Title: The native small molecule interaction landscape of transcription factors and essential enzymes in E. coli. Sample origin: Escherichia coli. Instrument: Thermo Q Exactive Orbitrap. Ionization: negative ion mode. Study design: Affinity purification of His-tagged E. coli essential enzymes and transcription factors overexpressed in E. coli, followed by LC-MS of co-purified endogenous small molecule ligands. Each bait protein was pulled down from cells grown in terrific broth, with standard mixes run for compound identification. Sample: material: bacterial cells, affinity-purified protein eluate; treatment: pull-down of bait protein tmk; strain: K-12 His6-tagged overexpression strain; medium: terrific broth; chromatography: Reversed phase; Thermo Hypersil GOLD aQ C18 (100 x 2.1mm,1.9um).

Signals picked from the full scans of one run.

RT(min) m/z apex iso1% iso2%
1.13 789.403 7.6e5 - -
1.13 864.715 7.5e5 23 43
1.13 368.383 7.5e5 - -
1.13 860.046 7.3e5 - -
1.13 767.412 7.2e5 - -
1.13 838.055 7.2e5 - -
1.13 526.827 7.0e5 - -
1.13 613.297 7.0e5 19 -
1.13 666.280 6.9e5 34 -
1.13 1089.634 6.6e5 27 -
1.13 719.261 6.2e5 30 -
1.13 873.377 6.1e5 - -
1.13 686.275 6.0e5 63 -
1.13 683.438 5.4e5 - -
1.13 966.010 5.3e5 - -
1.13 944.020 4.8e5 - -
1.13 979.341 4.7e5 - -
1.13 732.091 4.6e5 - -
1.13 696.776 4.6e5 - -
1.13 348.387 4.5e5 - -
1.13 560.315 4.4e5 - -
1.13 416.899 4.3e5 - -
1.13 1248.580 4.2e5 - -
1.13 739.257 3.9e5 80 -
1.13 601.805 3.8e5 - -
1.13 555.806 3.5e5 - -
1.13 590.814 3.4e5 - -
1.13 858.718 3.4e5 - -
1.13 694.756 3.3e5 31 -
1.13 825.225 3.3e5 - -
1.13 267.951 3.2e5 - -
1.13 878.208 3.2e5 120 -
1.13 789.737 3.1e5 78 -
1.13 792.239 3.1e5 82 -
1.13 482.871 3.1e5 - -
1.13 964.683 3.1e5 - -
1.13 749.760 3.0e5 - -
1.13 845.220 3.0e5 83 -
1.13 354.892 2.9e5 - -
1.13 216.968 2.9e5 - -
1.13 813.733 2.9e5 - -
1.13 825.059 2.9e5 113 -
1.13 1085.305 2.8e5 - -
1.13 767.738 2.8e5 - -
1.13 1071.973 2.8e5 - -
1.13 1049.983 2.7e5 - -
1.13 747.739 2.7e5 - -
1.13 1076.641 2.7e5 - -
1.13 670.754 2.6e5 - -
1.13 984.172 2.6e5 131 -
1.13 244.962 2.5e5 - -
1.13 780.763 2.5e5 - -
1.13 522.863 2.5e5 - -
1.13 972.680 2.4e5 - -
1.13 855.725 2.4e5 - -
1.13 838.391 2.3e5 87 -
1.13 803.068 2.2e5 - -
1.13 705.770 2.2e5 - -
1.13 860.380 2.1e5 111 -
1.13 754.415 2.1e5 - -
1.13 892.710 2.1e5 - -
1.13 732.426 2.1e5 - -
1.13 1037.154 2.1e5 - -
1.13 1070.646 2.0e5 - -
1.13 1085.632 2.0e5 - -
1.13 674.797 2.0e5 - -
1.13 430.878 2.0e5 - -
1.13 853.703 2.0e5 - -
1.13 926.681 2.0e5 - -
1.13 1004.168 1.9e5 - -
1.13 683.772 1.9e5 - -
1.13 917.697 1.9e5 - -
1.13 302.931 1.9e5 - -
1.13 909.033 1.9e5 - -
1.13 389.876 1.8e5 - -
1.13 643.796 1.8e5 - -
1.13 820.717 1.7e5 - -
1.13 1078.644 1.6e5 - -
1.13 630.784 1.6e5 - -
1.13 811.732 1.5e5 - -
1.13 470.871 1.5e5 - -
1.13 906.684 1.5e5 - -
1.13 1014.996 1.3e5 - -
1.15 484.849 5.4e5 - -
1.15 692.781 5.0e5 - -
1.15 641.775 4.2e5 - -
1.15 387.878 3.3e5 - -
1.17 190.954 2.9e6 - -
1.17 608.788 2.4e5 - -
1.17 196.966 1.3e5 - -
1.21 228.931 1.8e7 3 1
1.21 162.959 1.7e7 1 1
1.21 188.938 4.1e6 - -
1.21 202.952 1.2e6 - -
1.21 314.899 5.9e5 - -
1.21 272.921 4.1e5 - -
1.21 396.861 3.9e5 - -
1.21 368.884 3.4e5 - -
1.21 376.864 3.3e5 - -
1.21 436.844 3.1e5 - -
1.21 449.843 3.0e5 - -
1.21 564.790 2.7e5 - -
1.21 348.887 2.7e5 - -
1.21 429.846 2.5e5 - -
1.21 269.927 2.4e5 - -
1.21 295.906 2.3e5 33 -
1.21 304.900 2.1e5 - -
1.21 482.829 2.0e5 - -
1.21 442.865 1.7e5 - -
1.21 135.893 1.5e5 - -
1.21 237.931 1.4e5 - -
1.23 206.949 1.6e6 - -
1.23 134.893 1.5e6 - -
1.23 136.890 4.6e5 - -
1.23 370.872 3.2e5 - -
1.23 277.924 2.7e5 - -
1.23 343.896 2.2e5 - -
1.23 359.891 2.0e5 - -
1.23 384.875 1.6e5 - -
1.25 165.040 9.8e5 - -
1.25 149.008 2.0e5 - -
1.25 125.899 1.7e5 - -
1.29 230.935 2.4e5 - -
1.29 171.959 2.0e5 - -
1.29 187.954 1.7e5 - -
1.29 293.920 1.7e5 - -
1.29 211.952 1.5e5 - -
1.29 198.936 1.4e5 - -
1.49 156.029 2.1e5 - -
1.49 200.092 2.0e5 - -
1.49 231.087 1.8e5 - -
1.49 177.076 1.7e5 - -
1.49 178.902 1.4e5 - -
1.65 130.050 2.7e5 - -
3.45 198.040 4.0e5 - -
3.45 168.029 2.3e5 - -
3.51 170.081 6.5e5 10 -
3.51 277.129 3.6e5 13 -
3.51 126.091 2.5e5 9 -
3.57 152.034 3.9e5 7 -
3.70 228.123 3.3e5 14 -
3.87 335.171 1.4e5 15 -
3.96 165.018 1.5e5 - -
4.02 140.107 2.5e5 9 -
4.04 184.097 6.7e5 9 -
4.19 243.160 2.0e5 13 -
4.64 228.160 1.4e5 - -
4.70 165.058 1.4e5 - -
4.79 193.099 3.3e5 8 -
5.05 133.013 1.9e5 - -
5.07 241.144 1.6e5 14 -
5.09 170.978 2.7e5 - -
5.17 242.176 1.3e6 13 -
5.17 216.853 3.2e5 - -
5.26 133.068 1.8e5 - -
5.51 311.186 1.4e5 - -
5.62 165.040 1.2e6 4 6
5.64 159.083 7.1e5 8 4
5.74 162.959 1.7e5 - -
5.77 228.931 1.4e5 - -
5.89 167.052 1.9e5 - -
5.94 154.946 5.6e5 - -
6.06 157.122 1.4e6 10 -
6.15 172.957 1.1e6 - -
6.15 230.985 1.3e5 - -
6.17 177.076 1.7e5 - -
6.27 294.831 1.5e5 29 -
6.30 217.853 1.4e5 - -
6.32 216.853 5.6e5 - -
6.32 227.165 2.2e5 14 -
6.36 118.925 3.2e5 - -
6.36 196.902 2.0e5 - -
6.36 273.883 1.7e5 - -
6.38 272.883 8.2e5 - -
6.38 195.905 8.1e5 8 -
6.42 116.927 9.3e6 - -
6.42 194.905 5.3e6 - -
6.42 117.927 1.2e6 - -
6.42 240.870 9.9e5 - -
6.42 238.869 7.0e5 - -
6.42 237.871 6.5e5 - -
6.42 234.872 5.7e5 - -
6.44 242.872 4.1e5 - -
6.44 192.910 2.7e5 - -
6.48 293.175 8.9e5 20 -
6.48 239.871 3.9e5 - -
6.48 236.870 3.7e5 - -
6.50 171.138 7.9e5 10 -
6.50 114.933 2.7e5 - -
6.50 309.170 1.5e5 20 -
6.55 221.121 1.7e5 - -
6.63 316.191 2.0e5 22 -
6.69 185.154 2.2e5 - -
6.69 313.238 1.6e5 - -
6.75 221.121 2.1e6 11 4
6.77 125.899 1.5e5 - -
6.79 447.134 2.5e5 20 -
6.82 193.071 9.2e5 5 -
6.84 318.207 4.5e6 22 -
6.84 418.132 3.0e5 - -
6.86 199.169 1.8e6 13 -
6.86 162.892 9.4e5 - -
6.88 279.917 5.4e5 - -
6.88 475.246 1.8e5 24 -
6.90 350.897 2.1e5 - -
6.90 270.207 2.0e5 - -
6.90 348.899 1.7e5 - -
6.92 444.972 1.4e5 - -
6.94 123.901 4.5e5 - -
6.94 161.893 3.5e5 - -
6.94 161.912 2.1e5 - -
6.94 412.966 1.8e5 - -
6.96 159.893 5.8e5 - -
6.96 156.894 5.3e5 - -
6.98 213.185 4.4e5 13 -
6.98 299.259 2.2e5 20 -
7.02 121.065 4.9e5 9 -
7.02 494.969 1.5e5 - -
7.04 158.892 3.4e5 - -
7.13 227.201 9.1e6 15 1
7.13 160.892 6.1e5 - -
7.15 125.899 1.8e5 - -
7.15 341.280 1.6e5 - -
7.17 184.983 1.1e6 - -
7.17 346.238 5.3e5 - -
7.17 164.894 3.7e5 - -
7.19 226.181 3.2e5 - -
7.21 361.205 3.9e5 - -
7.21 120.995 2.2e5 - -
7.25 239.059 3.8e6 2 11
7.25 297.152 3.5e6 16 1
7.25 223.028 2.3e6 4 9
7.25 240.058 5.0e5 - -
7.25 212.074 4.3e5 - -
7.25 224.027 3.2e5 - -
7.25 408.205 2.3e5 - -
7.25 253.217 2.1e5 - -
7.25 305.140 1.7e5 - -
7.25 466.247 1.6e5 - -
7.25 445.258 1.4e5 - -
7.27 265.147 1.2e8 13 4
7.27 241.217 3.3e6 16 -
7.27 648.418 1.9e6 37 -
7.27 365.072 1.7e6 19 -
7.27 553.284 3.1e5 - -
7.27 594.962 2.6e5 - -
7.27 671.440 2.2e5 - -
7.27 439.112 1.8e5 - -
7.27 452.232 1.4e5 - -
7.29 120.065 2.4e5 - -
7.29 409.259 2.2e5 - -
7.31 431.170 3.0e5 - -
7.33 265.108 1.1e6 17 -
7.33 145.049 4.2e5 - -
7.33 385.165 4.0e5 24 -
7.33 165.073 2.3e5 - -
7.33 178.843 2.2e5 - -
7.33 119.049 1.7e5 - -
7.33 453.285 1.7e5 - -
7.33 397.332 1.3e5 - -
7.35 321.174 1.1e6 - -
7.35 194.905 9.3e5 - -
7.35 272.883 2.5e5 19 -
7.35 497.312 2.3e5 - -
7.35 195.905 1.5e5 - -
7.37 271.228 2.2e5 - -
7.37 541.338 2.1e5 - -
7.37 279.232 1.8e5 22 -
7.39 311.168 5.4e6 19 5
7.39 125.899 1.5e5 - -
7.41 279.163 3.5e5 - -
7.41 228.965 3.0e5 - -
7.41 381.337 2.0e5 - -
7.43 309.174 7.7e5 - -
7.43 148.076 1.7e5 - -
7.45 255.232 1.0e8 18 1
7.45 345.210 6.2e5 - -
7.45 105.000 4.4e5 - -
7.45 301.238 1.9e5 - -
7.45 267.232 1.6e5 - -
7.47 221.103 2.4e5 - -
7.49 299.026 1.5e5 - -
7.51 353.200 5.2e5 - -
7.51 374.244 2.9e5 - -
7.53 196.983 1.4e6 - -
7.53 156.012 2.9e5 - -
7.53 356.000 2.2e5 - -
7.55 281.248 4.9e6 19 -
7.55 385.178 5.3e5 - -
7.55 218.985 3.6e5 - -
7.55 355.167 2.9e5 - -
7.57 325.184 3.0e7 20 4
7.57 293.179 2.8e6 16 -
7.57 425.109 4.9e5 24 -
7.57 397.226 2.8e5 - -
7.57 183.010 2.6e5 - -
7.57 768.491 1.8e5 49 -
7.57 731.476 1.5e5 56 -
7.59 269.248 2.6e6 17 2
7.59 788.974 9.0e5 - -
7.59 163.060 5.8e5 - -
7.59 279.123 5.5e5 - -
7.59 299.259 2.6e5 - -
7.59 180.841 2.2e5 - -
7.59 441.251 1.9e5 - -
7.59 133.065 1.9e5 - -
7.61 349.205 1.1e6 - -
7.61 193.071 1.9e5 - -
7.61 459.202 1.5e5 - -
7.63 485.278 5.3e5 25 -
7.65 529.304 5.5e5 - -
7.65 573.331 3.9e5 - -
7.67 339.199 6.3e6 20 5
7.67 135.044 2.3e6 9 -
7.67 617.357 2.1e5 - -
7.69 347.243 9.0e5 19 -
7.69 389.254 5.3e5 24 9
7.69 470.261 1.3e5 36 -
7.71 307.195 5.0e5 - -
7.71 125.899 1.6e5 - -
7.73 134.893 2.0e6 - -
7.73 136.890 6.5e5 - -
7.75 337.205 4.0e6 16 -
7.75 413.196 1.6e6 29 4
7.75 295.264 3.4e5 - -
7.75 135.893 2.2e5 - -
7.75 459.202 1.8e5 - -
7.77 267.091 2.4e6 - -
7.77 251.059 7.4e5 - -
7.77 268.090 2.7e5 - -
7.77 269.087 2.4e5 - -
7.79 417.249 1.7e5 30 -
7.81 473.282 4.6e5 - -
7.81 423.384 2.6e5 39 -
7.81 117.018 1.6e5 - -
7.82 283.264 8.2e7 20 2
7.82 381.231 3.0e6 19 -
7.82 125.899 1.4e5 - -
7.86 321.210 8.9e5 - -
7.86 239.059 5.3e5 - -
7.88 425.257 9.8e5 - -
7.88 313.078 8.8e5 - -
7.88 314.077 1.7e5 - -
7.88 297.047 1.5e5 - -
7.90 351.221 3.1e5 - -
7.92 469.283 9.1e5 - -
7.94 513.309 3.7e5 - -
7.96 564.343 2.7e5 - -
7.96 557.335 1.5e5 - -
8.02 297.279 1.6e5 - -
8.12 409.262 2.3e5 - -
8.18 389.218 1.7e5 - -
8.22 311.295 9.8e5 21 -
8.22 295.122 3.7e5 - -
8.24 375.275 3.8e5 - -
8.24 465.430 2.7e5 31 -
8.24 207.138 1.4e5 - -
8.28 364.270 3.3e5 21 -
8.30 385.259 1.9e5 - -
8.32 193.071 3.2e6 7 -
8.32 267.091 2.8e6 - -
8.32 165.040 2.0e6 - -
8.32 251.059 7.5e5 - -
8.32 149.008 5.8e5 - -
8.32 557.369 2.1e5 - -
8.32 166.039 2.1e5 - -
8.32 177.040 1.9e5 - -
8.32 601.395 1.9e5 - -
8.34 268.090 3.3e5 - -
8.34 269.087 3.0e5 - -
8.34 194.071 2.7e5 - -
8.34 513.342 2.4e5 - -
8.36 329.314 2.7e5 - -
8.38 1073.653 6.3e5 68 24
8.38 1117.679 4.9e5 53 24
8.38 1161.705 3.3e5 69 -
8.38 721.444 2.3e5 - -
8.38 1205.732 2.2e5 - -
8.40 205.159 4.5e6 15 -
8.40 897.549 1.3e6 53 17
8.40 941.575 1.2e6 58 18
8.40 853.523 1.1e6 49 15
8.40 985.601 1.1e6 56 16
8.40 809.497 8.6e5 44 12
8.40 1029.627 7.5e5 64 24
8.40 765.470 5.0e5 47 -
8.40 297.047 4.6e5 - -
8.44 301.165 1.6e5 - -
8.46 329.288 1.2e7 20 4
8.46 327.308 1.2e7 21 3
8.46 388.278 4.5e5 - -
8.46 911.565 3.2e5 - -
8.46 357.283 3.0e5 - -
8.46 955.591 2.9e5 - -
8.46 343.267 2.7e5 - -
8.46 867.538 2.5e5 - -
8.46 999.617 2.3e5 - -
8.46 1043.643 2.2e5 - -
8.46 401.327 1.5e5 - -
8.46 343.303 1.4e5 - -
